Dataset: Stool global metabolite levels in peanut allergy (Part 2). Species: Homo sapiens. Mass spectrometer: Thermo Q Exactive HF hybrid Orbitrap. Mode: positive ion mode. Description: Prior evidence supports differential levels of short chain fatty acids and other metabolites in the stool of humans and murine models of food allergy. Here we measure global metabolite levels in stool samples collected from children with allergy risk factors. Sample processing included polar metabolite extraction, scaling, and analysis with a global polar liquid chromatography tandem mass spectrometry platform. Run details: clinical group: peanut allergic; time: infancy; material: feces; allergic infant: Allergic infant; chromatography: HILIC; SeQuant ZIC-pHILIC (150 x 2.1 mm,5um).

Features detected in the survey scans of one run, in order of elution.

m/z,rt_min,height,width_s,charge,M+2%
182.103,10.76,8.9e4,11,-,-
287.142,10.79,4.0e5,15,1,-
175.072,10.79,3.8e5,14,-,-
139.018,10.79,3.0e5,21,-,-
218.103,10.79,2.8e5,21,-,-
251.131,10.79,2.7e5,19,-,-
330.138,10.79,2.6e5,21,-,-
274.186,10.79,1.9e5,15,-,-
234.078,10.79,1.6e5,19,-,-
351.124,10.79,1.5e5,18,-,-
295.115,10.79,1.5e5,27,-,-
288.063,10.79,1.1e5,18,-,-
146.113,10.79,1.1e5,13,-,-
277.141,10.79,8.8e4,10,-,-
120.089,10.81,4.9e5,4,-,-
120.042,10.81,4.8e5,6,-,-
246.180,10.81,3.4e5,18,1,-
308.123,10.81,2.7e5,12,-,-
84.045,10.81,1.7e5,25,-,-
183.087,10.81,1.3e5,11,-,-
288.066,10.81,1.2e5,17,-,-
283.040,10.81,1.1e5,19,-,-
406.134,10.81,1.1e5,20,-,-
371.041,10.81,1.1e5,25,-,-
133.069,10.81,1.1e5,5,-,-
100.113,10.81,1.0e5,16,-,-
251.122,10.81,1.0e5,18,-,-
346.173,10.81,9.9e4,8,-,-
354.287,10.81,9.6e4,48,-,-
263.075,10.81,9.3e4,47,-,-
246.182,10.83,3.4e5,18,1,-
295.112,10.83,1.6e5,44,-,-
351.128,10.83,1.6e5,19,-,-
187.060,10.83,1.4e5,7,-,-
251.125,10.83,1.1e5,21,-,-
120.113,10.83,1.1e5,17,-,-
95.061,10.83,9.3e4,8,-,-
229.129,10.86,3.8e5,11,-,-
113.108,10.86,1.0e5,14,-,-
201.037,10.86,9.9e4,21,-,-
